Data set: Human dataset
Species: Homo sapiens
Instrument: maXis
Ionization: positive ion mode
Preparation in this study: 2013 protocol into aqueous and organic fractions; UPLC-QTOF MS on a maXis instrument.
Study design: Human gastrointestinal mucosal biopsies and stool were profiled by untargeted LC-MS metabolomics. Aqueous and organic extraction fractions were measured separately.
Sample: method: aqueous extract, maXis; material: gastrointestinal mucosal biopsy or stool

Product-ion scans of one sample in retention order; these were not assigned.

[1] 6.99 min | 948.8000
(102.056, 14);(110.074, 12);(120.083, 52);(129.104, 100);(130.068, 19);(130.107, 13);(132.082, 12);(136.078, 40);(159.093, 63);(169.136, 18);(186.126, 13);(187.076, 15);(199.148, 13);(201.127, 13);(203.090, 17);(213.092, 20);(216.102, 14);(226.159, 17);(228.137, 16);(230.120, 13);(284.129, 15);(286.131, 17);(341.187, 12);(383.215, 13);(427.194, 15);(736.656, 13);(809.450, 16);(894.009, 15)

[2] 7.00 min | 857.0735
(110.068, 20);(120.078, 82);(129.099, 100);(130.062, 28);(132.078, 17);(136.073, 33);(141.099, 17);(155.077, 21);(159.087, 88);(169.094, 15);(169.129, 16);(171.109, 16);(185.087, 14);(185.124, 18);(186.084, 15);(197.122, 16);(201.118, 21);(207.109, 16);(209.095, 20);(213.082, 23);(226.114, 14);(227.099, 16);(240.129, 20);(254.144, 16);(258.118, 16);(284.118, 15);(286.116, 18);(312.152, 19)

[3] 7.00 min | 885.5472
(102.052, 15);(110.068, 18);(120.078, 94);(121.081, 12);(129.099, 100);(130.061, 16);(136.072, 39);(157.129, 16);(159.087, 69);(169.130, 16);(171.109, 13);(173.124, 12);(185.122, 13);(187.067, 17);(197.125, 15);(201.119, 20);(213.081, 22);(216.094, 15);(226.112, 12);(226.149, 16);(228.130, 13);(229.113, 11);(240.129, 14);(258.114, 17);(275.166, 14);(284.118, 12);(427.174, 12);(645.323, 12)

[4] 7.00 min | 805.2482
(103.052, 11);(110.068, 19);(120.077, 65);(129.099, 90);(130.062, 13);(132.077, 19);(136.072, 35);(159.087, 100);(169.131, 17);(171.109, 12);(171.146, 11);(181.095, 12);(185.125, 18);(186.118, 10);(199.100, 10);(200.133, 13);(213.084, 20);(226.150, 13);(240.127, 15);(242.109, 10);(254.145, 10);(275.164, 13);(286.118, 12);(288.124, 10);(297.147, 10);(312.150, 11);(427.175, 11);(588.259, 13)

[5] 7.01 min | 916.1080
(102.053, 17);(120.078, 59);(129.099, 100);(130.061, 18);(136.072, 36);(141.062, 16);(141.099, 16);(155.079, 16);(159.087, 76);(169.093, 29);(169.130, 20);(171.108, 18);(185.158, 21);(186.119, 17);(197.125, 23);(209.089, 24);(213.082, 27);(226.113, 24);(226.148, 17);(254.142, 20);(275.167, 17);(284.118, 21);(288.127, 18);(300.151, 19);(312.151, 16);(346.205, 16);(427.171, 17);(808.918, 17)

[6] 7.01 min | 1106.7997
(104.050, 23);(120.078, 100);(129.099, 95);(136.072, 55);(159.089, 35);(160.090, 25);(185.089, 21);(197.123, 24);(199.102, 24);(201.080, 26);(201.117, 22);(213.084, 25);(216.095, 29);(226.077, 19);(229.080, 25);(231.091, 31);(244.088, 50);(246.104, 40);(251.094, 23);(254.147, 21);(263.080, 20);(275.166, 27);(284.119, 25);(357.131, 45);(427.174, 27);(470.218, 41);(488.204, 19);(894.479, 20)

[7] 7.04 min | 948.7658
(102.051, 16);(110.068, 26);(120.077, 73);(129.097, 100);(136.071, 55);(141.098, 18);(157.128, 19);(159.087, 48);(169.128, 22);(171.107, 23);(183.145, 18);(185.123, 15);(187.064, 20);(197.123, 20);(201.116, 16);(213.083, 22);(226.112, 16);(227.100, 20);(228.128, 22);(240.126, 22);(244.087, 16);(284.118, 19);(288.121, 16);(357.169, 16);(427.172, 17);(460.240, 18);(532.288, 15);(893.974, 15)

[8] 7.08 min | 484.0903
(45.979, 4);(61.051, 5);(121.921, 4);(128.061, 7);(129.070, 19);(129.096, 4);(130.073, 7);(141.015, 11);(146.041, 7);(150.030, 5);(158.975, 100);(159.979, 19);(160.972, 54);(161.978, 7);(162.970, 8);(174.993, 7);(179.021, 4);(192.050, 7);(196.993, 7);(197.919, 5);(240.069, 7);(249.005, 7);(255.080, 4);(262.026, 5);(268.153, 5);(275.037, 48);(276.038, 10);(277.033, 16)

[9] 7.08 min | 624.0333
(393.969, 4);(475.990, 3);(477.987, 5);(540.005, 12);(558.015, 4);(622.029, 100)

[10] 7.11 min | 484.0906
(91.054, 5);(106.063, 8);(112.840, 4);(127.053, 5);(129.070, 21);(130.069, 11);(135.113, 4);(137.041, 5);(141.014, 7);(156.031, 7);(158.975, 100);(159.946, 5);(159.979, 7);(160.972, 51);(162.972, 4);(196.997, 4);(225.077, 6);(230.836, 4);(239.064, 5);(240.069, 5);(275.036, 31);(276.039, 6);(277.037, 27);(290.045, 5);(316.864, 4);(363.718, 4);(383.862, 5);(406.047, 6)

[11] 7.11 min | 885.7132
(102.053, 11);(110.070, 28);(120.080, 100);(126.052, 12);(129.063, 12);(129.101, 83);(130.063, 19);(132.079, 12);(136.074, 24);(143.080, 11);(155.081, 11);(159.088, 32);(171.110, 20);(173.128, 13);(183.113, 12);(186.124, 12);(187.144, 19);(201.122, 23);(205.098, 12);(213.084, 18);(216.095, 19);(226.116, 12);(227.102, 12);(240.131, 11);(242.148, 11);(258.140, 12);(277.120, 13);(312.151, 12)

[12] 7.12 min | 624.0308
(393.970, 4);(477.990, 5);(540.004, 11);(558.017, 5);(622.029, 100)

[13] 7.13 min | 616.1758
(135.127, 6);(141.020, 8);(189.025, 5);(201.163, 9);(268.221, 5);(299.143, 4);(315.206, 4);(321.046, 4);(365.318, 7);(366.331, 5);(375.207, 4);(383.336, 9);(384.329, 6);(394.056, 5);(401.339, 9);(416.228, 4);(441.418, 5);(478.762, 4);(493.082, 5);(498.149, 5);(540.006, 4);(555.166, 8);(556.909, 5);(557.165, 56);(558.161, 16);(558.778, 5);(614.173, 5);(616.175, 100)

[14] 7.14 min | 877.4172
(102.054, 20);(104.053, 18);(110.069, 26);(120.081, 65);(129.101, 93);(130.104, 15);(132.079, 17);(136.074, 100);(143.117, 16);(155.082, 16);(159.090, 63);(169.132, 24);(171.111, 16);(186.125, 21);(198.086, 19);(201.122, 17);(213.087, 20);(226.117, 15);(228.134, 18);(240.135, 24);(243.136, 16);(244.092, 20);(245.136, 18);(249.159, 18);(277.116, 15);(358.211, 16);(373.171, 15);(571.237, 16)

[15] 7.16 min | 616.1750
(116.070, 2);(174.899, 1);(312.983, 2);(401.333, 2);(402.342, 4);(474.816, 1);(498.147, 4);(540.010, 2);(543.145, 2);(555.170, 5);(557.162, 50);(557.228, 2);(558.166, 18);(559.162, 5);(614.178, 4);(616.176, 100)

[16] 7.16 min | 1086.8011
(103.055, 31);(120.080, 95);(129.064, 27);(129.101, 100);(136.076, 42);(138.051, 28);(157.133, 32);(159.090, 47);(170.092, 32);(187.140, 27);(201.088, 26);(201.121, 44);(204.083, 33);(216.094, 49);(226.116, 37);(227.103, 37);(242.152, 27);(261.124, 30);(317.146, 30);(327.152, 27);(616.182, 26);(716.429, 30);(716.948, 32);(823.512, 38);(824.508, 28);(889.030, 27);(1047.607, 30);(1048.626, 33)

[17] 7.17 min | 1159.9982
(120.079, 75);(121.086, 25);(129.101, 100);(130.055, 30);(136.073, 83);(138.054, 28);(159.092, 41);(166.082, 27);(167.081, 25);(169.091, 38);(172.073, 25);(173.094, 27);(185.126, 39);(203.078, 25);(219.078, 24);(226.080, 43);(240.133, 39);(242.151, 39);(244.090, 44);(327.147, 22);(328.133, 22);(330.185, 22);(331.136, 26);(339.167, 22);(366.146, 31);(455.230, 41);(831.889, 23);(886.136, 24)

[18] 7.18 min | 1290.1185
(112.052, 33);(120.078, 100);(121.086, 27);(129.103, 61);(130.067, 34);(136.074, 38);(138.052, 42);(168.064, 34);(204.095, 34);(205.089, 27);(213.104, 30);(219.114, 31);(233.162, 27);(234.122, 32);(240.092, 28);(277.113, 34);(312.124, 29);(327.178, 32);(353.181, 28);(357.144, 42);(365.146, 34);(367.138, 30);(451.190, 29);(474.192, 27);(560.268, 28);(616.176, 49);(656.349, 32);(913.161, 32)

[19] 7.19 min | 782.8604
(102.054, 15);(104.053, 15);(110.070, 41);(119.049, 15);(120.080, 100);(129.101, 95);(130.064, 13);(132.079, 15);(136.075, 66);(141.099, 15);(145.092, 14);(155.117, 14);(157.094, 15);(159.090, 61);(167.116, 13);(171.110, 30);(173.090, 21);(173.127, 23);(183.110, 18);(183.148, 20);(185.128, 14);(195.074, 13);(201.122, 26);(215.140, 14);(225.120, 13);(226.117, 14);(231.116, 14);(716.440, 14)

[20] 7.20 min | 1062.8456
(110.071, 34);(120.079, 49);(126.052, 22);(129.101, 100);(130.047, 17);(136.074, 41);(137.075, 28);(138.055, 22);(159.091, 46);(170.065, 21);(183.146, 19);(187.071, 19);(201.122, 17);(207.117, 20);(211.144, 23);(215.143, 17);(216.099, 17);(228.128, 33);(233.161, 21);(242.115, 22);(244.091, 17);(245.125, 20);(266.118, 19);(270.182, 24);(616.176, 24);(663.834, 19);(713.887, 18);(893.983, 18)

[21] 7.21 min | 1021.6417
(110.070, 20);(120.079, 86);(122.025, 24);(129.101, 43);(136.075, 61);(157.132, 19);(159.090, 19);(171.112, 23);(183.074, 22);(183.147, 49);(185.126, 21);(195.024, 29);(204.133, 31);(211.143, 21);(221.127, 22);(223.019, 100);(244.091, 33);(315.129, 40);(326.168, 37);(336.067, 33);(433.155, 20);(454.230, 22);(478.192, 21);(525.266, 19);(631.339, 22);(794.403, 52);(795.409, 30);(907.484, 46)

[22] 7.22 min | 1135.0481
(120.080, 54);(129.102, 30);(136.074, 74);(157.133, 25);(183.146, 26);(204.133, 35);(221.128, 21);(223.019, 100);(242.148, 24);(244.091, 30);(315.129, 39);(317.217, 27);(326.168, 44);(336.067, 25);(428.214, 24);(433.154, 28);(454.227, 24);(525.266, 23);(631.339, 28);(704.355, 31);(794.405, 58);(795.404, 36);(907.487, 46);(908.491, 23);(1020.570, 24);(1021.573, 25);(1091.601, 30);(1092.606, 35)

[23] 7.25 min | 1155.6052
(120.080, 100);(129.101, 87);(136.076, 73);(183.148, 33);(204.133, 42);(231.040, 29);(233.164, 28);(235.019, 58);(242.148, 39);(244.091, 39);(280.041, 29);(284.195, 30);(308.090, 33);(315.131, 31);(317.213, 52);(326.171, 56);(454.225, 31);(522.130, 42);(525.272, 38);(631.337, 36);(794.400, 97);(795.405, 36);(907.486, 59);(908.486, 36);(1020.572, 39);(1021.574, 37);(1091.603, 63);(1092.614, 31)

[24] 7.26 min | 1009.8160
(102.053, 21);(104.050, 22);(110.068, 21);(120.080, 95);(129.101, 100);(136.075, 41);(169.132, 20);(173.128, 24);(186.120, 18);(187.142, 22);(188.148, 18);(215.137, 23);(216.096, 25);(217.134, 20);(242.149, 25);(243.130, 20);(249.120, 25);(259.105, 36);(286.139, 19);(300.156, 18);(387.183, 26);(541.255, 18);(616.168, 21);(716.437, 21);(716.953, 19);(824.020, 32);(889.534, 21);(940.056, 21)

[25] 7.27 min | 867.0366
(110.070, 25);(120.080, 67);(129.100, 100);(130.066, 15);(136.074, 62);(143.116, 19);(157.131, 19);(159.091, 41);(171.111, 28);(183.149, 16);(185.125, 20);(201.121, 20);(204.131, 22);(215.139, 16);(225.122, 16);(231.122, 24);(235.018, 15);(242.149, 15);(244.091, 21);(284.196, 34);(308.092, 18);(315.127, 17);(318.187, 16);(326.171, 18);(522.135, 17);(616.174, 19);(794.401, 24);(795.416, 15)

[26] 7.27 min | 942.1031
(102.054, 12);(110.070, 20);(120.080, 100);(129.101, 61);(136.075, 41);(137.077, 13);(159.091, 20);(171.112, 18);(183.147, 15);(186.120, 12);(201.121, 19);(204.134, 16);(216.099, 20);(221.126, 22);(228.132, 13);(242.148, 22);(244.091, 15);(249.121, 19);(259.106, 25);(278.114, 14);(284.194, 16);(315.125, 18);(326.170, 13);(574.380, 13);(631.346, 13);(716.443, 15);(794.405, 17);(823.507, 21)

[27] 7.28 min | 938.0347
(102.053, 19);(110.071, 41);(120.079, 100);(129.064, 17);(129.101, 84);(136.075, 67);(143.116, 26);(157.132, 27);(159.091, 28);(171.110, 35);(173.128, 27);(183.148, 36);(201.121, 17);(204.130, 28);(211.141, 22);(219.117, 17);(223.019, 35);(226.122, 22);(244.093, 29);(259.103, 25);(268.165, 21);(299.141, 22);(315.130, 33);(326.164, 19);(433.157, 30);(616.177, 26);(794.402, 21);(795.407, 19)

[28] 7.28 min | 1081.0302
(101.074, 22);(104.053, 21);(110.070, 26);(120.082, 100);(129.102, 62);(136.075, 54);(143.116, 19);(155.077, 21);(159.089, 24);(201.084, 18);(204.087, 27);(215.134, 20);(217.078, 20);(222.125, 20);(223.109, 20);(226.117, 19);(229.117, 29);(230.111, 25);(244.093, 27);(245.087, 19);(252.133, 20);(261.158, 19);(292.126, 23);(326.171, 20);(616.173, 80);(617.179, 21);(633.313, 21);(794.392, 25)

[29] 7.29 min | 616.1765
(498.149, 4);(499.150, 1);(555.166, 3);(557.163, 44);(558.166, 18);(559.167, 3);(614.179, 7);(616.177, 100)

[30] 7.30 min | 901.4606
(101.070, 22);(110.072, 27);(120.079, 51);(129.068, 20);(129.101, 100);(136.074, 34);(159.075, 50);(183.150, 19);(200.102, 58);(201.124, 19);(213.086, 20);(216.097, 19);(226.118, 39);(240.096, 19);(244.091, 19);(257.122, 24);(258.109, 34);(271.140, 53);(297.154, 21);(311.131, 20);(311.168, 19);(314.178, 19);(442.228, 18);(589.371, 21);(616.177, 77);(617.181, 42);(652.337, 23);(732.047, 20)

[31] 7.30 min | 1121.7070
(120.080, 72);(129.101, 68);(136.075, 88);(173.073, 28);(183.148, 60);(185.128, 29);(204.134, 63);(211.143, 29);(217.063, 44);(242.148, 33);(244.092, 63);(284.195, 29);(314.115, 64);(315.128, 80);(317.216, 28);(326.170, 100);(428.211, 31);(454.228, 43);(478.192, 30);(525.266, 37);(631.339, 56);(794.403, 99);(795.407, 38);(907.488, 73);(908.488, 37);(1020.570, 59);(1021.572, 34);(1091.611, 50)

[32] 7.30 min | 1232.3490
(120.080, 15);(129.101, 16);(130.102, 8);(136.074, 12);(138.051, 11);(145.086, 7);(182.130, 7);(186.081, 7);(204.086, 10);(205.096, 7);(226.120, 9);(226.152, 10);(235.122, 7);(310.185, 8);(371.214, 8);(383.177, 7);(498.147, 9);(521.391, 7);(571.176, 19);(572.183, 11);(595.231, 7);(614.177, 8);(615.168, 100);(615.260, 7);(616.172, 63);(617.178, 33);(750.401, 8);(1232.348, 35)

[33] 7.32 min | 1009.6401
(120.080, 100);(129.101, 46);(136.075, 78);(157.132, 20);(171.111, 17);(183.149, 48);(185.127, 22);(204.132, 48);(211.143, 28);(217.062, 26);(221.127, 20);(242.149, 28);(244.092, 47);(284.195, 34);(314.116, 27);(315.127, 57);(326.170, 64);(428.212, 17);(429.179, 20);(454.229, 32);(478.192, 18);(525.265, 34);(591.276, 17);(631.338, 26);(794.403, 65);(795.406, 41);(907.489, 54);(908.489, 21)

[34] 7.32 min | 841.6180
(110.071, 17);(114.054, 15);(120.080, 100);(129.101, 82);(136.075, 98);(157.132, 21);(171.111, 27);(183.148, 31);(185.126, 15);(201.121, 18);(204.133, 19);(211.142, 16);(217.063, 13);(221.127, 21);(242.148, 27);(244.092, 42);(249.121, 15);(278.113, 13);(284.195, 33);(315.128, 30);(326.170, 35);(429.181, 18);(454.228, 19);(525.265, 24);(616.174, 17);(617.177, 13);(794.404, 29);(795.407, 15)

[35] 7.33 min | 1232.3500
(110.071, 7);(120.078, 7);(129.101, 8);(159.092, 7);(171.074, 5);(181.094, 4);(215.156, 5);(217.134, 5);(226.149, 4);(276.132, 4);(298.180, 6);(324.137, 6);(326.168, 7);(411.238, 5);(498.153, 5);(499.148, 4);(560.262, 4);(560.329, 4);(571.174, 12);(572.175, 11);(614.177, 5);(615.167, 100);(616.172, 57);(617.185, 11);(712.384, 5);(805.092, 4);(835.401, 5);(1232.348, 31)

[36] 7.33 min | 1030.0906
(101.070, 21);(110.070, 18);(120.080, 45);(129.102, 100);(133.060, 21);(136.074, 47);(183.149, 20);(200.102, 43);(200.138, 27);(201.124, 19);(235.107, 19);(243.139, 19);(244.093, 28);(258.143, 25);(271.139, 22);(315.129, 30);(326.171, 19);(330.178, 20);(560.632, 25);(566.305, 19);(616.175, 64);(617.179, 21);(652.001, 29);(652.332, 21);(676.008, 20);(755.724, 25);(785.066, 18);(1013.009, 19)

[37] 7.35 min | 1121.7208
(120.081, 57);(129.103, 50);(136.076, 88);(183.149, 58);(204.134, 55);(211.144, 28);(242.150, 35);(244.094, 42);(284.198, 28);(314.119, 58);(315.130, 63);(326.173, 100);(428.215, 27);(429.183, 24);(454.232, 46);(478.196, 25);(525.269, 39);(591.279, 26);(631.345, 40);(741.325, 30);(794.409, 83);(795.412, 35);(907.493, 80);(908.498, 36);(1020.580, 51);(1021.581, 26);(1091.615, 47);(1092.620, 26)

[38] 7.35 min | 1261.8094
(120.081, 22);(129.102, 26);(136.076, 29);(183.150, 30);(204.135, 58);(211.145, 18);(244.093, 20);(314.118, 59);(315.129, 34);(317.220, 21);(326.172, 100);(388.258, 18);(429.184, 22);(454.232, 54);(517.300, 18);(525.270, 29);(616.179, 21);(631.343, 37);(741.329, 48);(742.332, 20);(794.409, 81);(795.413, 28);(907.495, 56);(908.499, 30);(1020.580, 45);(1021.581, 38);(1091.614, 33);(1092.621, 28)

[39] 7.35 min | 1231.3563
(120.081, 6);(129.100, 13);(136.078, 8);(143.118, 6);(155.075, 7);(159.093, 6);(183.151, 7);(214.116, 7);(235.094, 6);(240.135, 7);(284.128, 6);(329.146, 6);(389.192, 7);(415.209, 9);(429.224, 6);(571.182, 31);(572.188, 18);(597.171, 8);(613.179, 12);(615.175, 100);(615.284, 8);(616.176, 64);(617.182, 15);(618.190, 10);(712.369, 6);(1063.036, 7);(1229.373, 8);(1231.362, 44)

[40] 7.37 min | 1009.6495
(120.081, 97);(129.102, 72);(136.076, 100);(156.048, 22);(157.133, 35);(183.149, 63);(185.129, 28);(204.134, 56);(211.145, 28);(217.063, 28);(221.129, 22);(242.150, 38);(244.093, 62);(249.124, 23);(284.197, 30);(314.117, 47);(315.130, 68);(317.219, 24);(326.172, 83);(428.215, 34);(454.232, 39);(525.268, 34);(591.281, 29);(631.346, 41);(794.410, 74);(795.413, 32);(907.493, 50);(908.498, 23)

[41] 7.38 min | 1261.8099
(120.080, 42);(129.103, 29);(136.075, 40);(183.150, 28);(204.134, 88);(244.093, 32);(284.198, 28);(314.117, 64);(315.129, 48);(317.218, 19);(326.172, 100);(327.174, 21);(429.183, 30);(454.230, 54);(525.269, 36);(542.230, 31);(616.179, 20);(631.345, 48);(741.328, 42);(742.331, 23);(794.409, 84);(795.411, 38);(907.493, 50);(908.500, 20);(1020.578, 52);(1021.580, 30);(1091.617, 41);(1092.618, 34)

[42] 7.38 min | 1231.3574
(110.069, 8);(120.080, 17);(129.101, 14);(138.058, 6);(141.101, 6);(168.064, 8);(169.096, 12);(183.145, 6);(204.090, 7);(217.135, 9);(271.144, 8);(299.152, 6);(311.169, 6);(342.183, 9);(357.168, 6);(536.323, 6);(571.182, 17);(572.182, 8);(615.170, 100);(616.177, 59);(617.179, 16);(618.184, 8);(675.680, 7);(676.008, 6);(837.437, 7);(1013.018, 7);(1229.393, 7);(1231.356, 31)

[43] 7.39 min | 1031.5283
(104.056, 20);(120.081, 60);(129.103, 60);(136.075, 48);(159.090, 29);(183.113, 23);(183.146, 21);(187.069, 20);(200.104, 26);(211.145, 18);(244.093, 36);(271.143, 20);(314.120, 22);(315.133, 29);(326.168, 26);(341.151, 18);(343.165, 18);(399.197, 26);(401.229, 21);(412.062, 29);(414.239, 20);(543.309, 19);(616.181, 100);(617.181, 28);(669.871, 18);(676.341, 18);(755.741, 18);(794.398, 25)

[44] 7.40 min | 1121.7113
(120.080, 62);(129.101, 34);(136.074, 83);(183.147, 43);(204.133, 37);(211.143, 21);(217.064, 26);(242.148, 33);(244.092, 52);(284.195, 25);(313.185, 27);(314.114, 49);(315.128, 68);(326.170, 100);(327.175, 20);(428.210, 22);(429.179, 21);(454.229, 47);(525.264, 33);(631.339, 33);(741.326, 26);(794.402, 67);(795.407, 22);(907.489, 45);(908.492, 28);(1020.573, 37);(1091.607, 41);(1092.607, 23)

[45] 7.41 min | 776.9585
(110.072, 45);(120.079, 78);(129.100, 100);(136.074, 98);(159.087, 30);(171.112, 22);(173.089, 25);(185.162, 34);(187.104, 21);(197.126, 19);(201.122, 32);(213.084, 22);(215.138, 24);(221.127, 20);(226.116, 18);(229.115, 27);(239.152, 18);(243.135, 19);(244.090, 32);(259.095, 25);(313.153, 46);(314.159, 22);(315.129, 29);(326.169, 20);(365.183, 19);(454.228, 21);(457.202, 20);(525.264, 20)

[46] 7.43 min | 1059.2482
(101.070, 44);(120.079, 77);(129.066, 46);(129.101, 82);(136.075, 40);(183.110, 41);(200.101, 100);(216.129, 39);(230.115, 41);(240.096, 53);(240.132, 66);(257.123, 46);(258.107, 48);(271.139, 59);(315.126, 38);(329.149, 47);(340.161, 42);(351.201, 49);(358.170, 49);(399.198, 40);(498.266, 37);(651.999, 66);(652.332, 57);(652.663, 57);(675.679, 62);(676.018, 38);(709.041, 92);(732.379, 38)

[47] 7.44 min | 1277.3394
(120.078, 45);(129.102, 32);(136.075, 44);(173.086, 23);(204.136, 25);(244.090, 24);(249.158, 25);(258.107, 23);(285.133, 24);(314.114, 32);(326.170, 43);(389.226, 25);(399.205, 22);(517.298, 21);(525.269, 22);(571.180, 23);(613.175, 24);(614.177, 21);(615.167, 98);(616.172, 100);(617.172, 27);(631.340, 27);(741.322, 23);(794.408, 32);(1092.620, 23);(1231.349, 63);(1232.352, 43);(1233.346, 32)

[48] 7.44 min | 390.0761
(135.009, 8);(135.064, 8);(136.011, 11);(146.056, 9);(148.118, 8);(159.029, 8);(211.085, 8);(218.017, 7);(236.025, 12);(237.018, 13);(239.122, 9);(270.139, 9);(273.107, 9);(274.943, 9);(283.704, 8);(286.985, 8);(295.903, 9);(297.985, 9);(301.028, 100);(302.033, 14);(313.154, 14);(314.157, 15);(317.986, 9);(336.077, 8);(337.077, 9);(347.825, 8);(348.794, 8);(388.342, 8)

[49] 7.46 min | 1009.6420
(120.079, 100);(129.102, 57);(136.075, 82);(157.133, 20);(171.112, 19);(183.148, 51);(185.128, 23);(201.121, 17);(204.134, 35);(211.141, 21);(217.063, 26);(221.126, 22);(242.148, 20);(244.091, 44);(284.195, 28);(298.098, 18);(314.116, 29);(315.128, 53);(326.170, 63);(428.211, 19);(429.179, 18);(454.227, 29);(525.265, 27);(591.272, 18);(631.340, 24);(794.402, 42);(795.406, 19);(907.488, 36)

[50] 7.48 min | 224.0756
(93.972, 4);(101.949, 4);(111.080, 4);(114.930, 3);(121.027, 17);(123.039, 4);(135.941, 3);(144.870, 3);(145.064, 4);(149.022, 100);(150.024, 13);(156.901, 3);(158.919, 4);(167.872, 6);(183.859, 4);(185.080, 3);(190.155, 4);(191.000, 3);(191.933, 3);(195.085, 4);(207.040, 3);(207.871, 3)

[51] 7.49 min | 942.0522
(120.079, 100);(121.084, 15);(129.101, 61);(136.076, 22);(159.089, 17);(173.128, 15);(185.126, 15);(195.111, 15);(197.129, 16);(215.135, 21);(216.095, 24);(226.074, 15);(228.166, 15);(235.112, 14);(242.145, 24);(244.093, 17);(249.123, 14);(259.104, 25);(316.132, 14);(317.146, 17);(341.216, 15);(356.142, 18);(356.172, 15);(616.178, 16);(716.439, 26);(772.979, 19);(824.011, 14);(889.518, 24)
